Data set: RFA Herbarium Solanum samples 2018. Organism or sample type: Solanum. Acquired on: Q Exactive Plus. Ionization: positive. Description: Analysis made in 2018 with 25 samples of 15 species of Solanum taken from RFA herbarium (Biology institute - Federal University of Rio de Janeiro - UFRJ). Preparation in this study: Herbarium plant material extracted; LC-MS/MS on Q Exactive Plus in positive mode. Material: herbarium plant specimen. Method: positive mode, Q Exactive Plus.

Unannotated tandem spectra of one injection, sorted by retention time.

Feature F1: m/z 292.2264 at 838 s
strong (>30%): 149.0959 275.2001 292.2250
medium (5-30%): 57.0705 121.0647 126.0912 127.1115 138.0911 156.1018 166.1225 179.1426 247.2050
weak (<5%): 83.0857 107.0856 139.0751 150.0911 174.1118 177.1275 194.1539 233.1882 257.1898 274.2148

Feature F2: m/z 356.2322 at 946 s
strong (>30%): 320.2553 356.2316

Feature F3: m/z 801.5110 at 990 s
strong (>30%): 637.4679 801.5094
medium (5-30%): 61.0457 95.0630 219.1741 258.1720 309.6774 407.9982 788.9609

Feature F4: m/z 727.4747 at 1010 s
strong (>30%): 727.4736
medium (5-30%): 293.2078 457.2546 563.4266
weak (<5%): 478.7400

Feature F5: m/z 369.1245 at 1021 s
strong (>30%): 324.3253 369.1242

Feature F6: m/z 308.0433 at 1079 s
strong (>30%): 285.0271 308.0429
medium (5-30%): 204.0872 242.9801 255.9881
weak (<5%): 170.0995 180.0441 267.0151 284.0193

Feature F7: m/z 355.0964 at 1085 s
strong (>30%): 57.0705 156.1381 355.0962
medium (5-30%): 100.0759

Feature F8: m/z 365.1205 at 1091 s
strong (>30%): 263.2000
medium (5-30%): 57.0704 85.0652 172.1151
weak (<5%): 116.0528 166.9850 204.0867

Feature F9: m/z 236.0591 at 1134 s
strong (>30%): 116.0529 172.1151
medium (5-30%): 57.0705 59.9908 236.0589

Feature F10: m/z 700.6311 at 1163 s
strong (>30%): 55.0185 105.0006 143.0160 413.3078
medium (5-30%): 57.0705 71.0860 73.0289 85.1016 89.0059 97.1016 115.0213 161.0266 683.5994
weak (<5%): 69.0703 111.1167 123.0111 430.3056 431.3167

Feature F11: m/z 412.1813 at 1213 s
strong (>30%): 57.0706 116.0529 172.1153 173.1188 174.1108
medium (5-30%): 58.0738 59.9908 68.0412 117.0568 118.0485 119.0526 175.1141 204.0880 206.0832 207.0862
weak (<5%): 61.9867 89.0420 96.9949 172.0816 205.0891 289.8857 372.8895

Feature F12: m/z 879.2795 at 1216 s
strong (>30%): 471.1041
medium (5-30%): 67.9335 67.9375 116.0532 172.1151 391.4131 468.9662 559.5156 602.6815 775.0526
weak (<5%): 98.0924 171.9667 191.1957

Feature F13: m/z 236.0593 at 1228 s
strong (>30%): 116.0529 172.1151
medium (5-30%): 57.0705 59.9908 236.0592

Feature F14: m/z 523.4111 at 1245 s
strong (>30%): 523.4117
weak (<5%): 95.0858 381.6527

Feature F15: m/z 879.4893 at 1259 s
strong (>30%): 801.4568 861.4756 879.4871
medium (5-30%): 68.8975 459.2137 783.4424 811.4384 829.4568 843.4617
weak (<5%): 634.2221

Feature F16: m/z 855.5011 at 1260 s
strong (>30%): 691.4538 855.4997
medium (5-30%): 527.4054
weak (<5%): 64.8859 97.0016 201.8027 268.1629 391.9241 391.9773 467.2382 477.1851

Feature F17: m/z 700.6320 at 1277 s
strong (>30%): 55.0185 143.0160 413.3076
medium (5-30%): 57.0705 71.0860 73.0288 85.1017 89.0059 105.0007 115.0213 161.0262 431.3174 683.5995
weak (<5%): 97.1015 111.1172 429.3024 430.3067

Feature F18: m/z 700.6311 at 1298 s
strong (>30%): 55.0185 143.0159 413.3073
medium (5-30%): 57.0705 71.0860 73.0288 85.1016 89.0059 105.0006 115.0212 161.0261 683.5995
weak (<5%): 83.0858 97.1013 430.3044 431.3179

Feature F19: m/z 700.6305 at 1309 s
strong (>30%): 55.0185 143.0160 413.3077
medium (5-30%): 57.0705 71.0861 73.0291 85.1014 89.0060 105.0005 115.0214 161.0269 431.3203 683.5999
weak (<5%): 83.0858 97.1013 430.3074
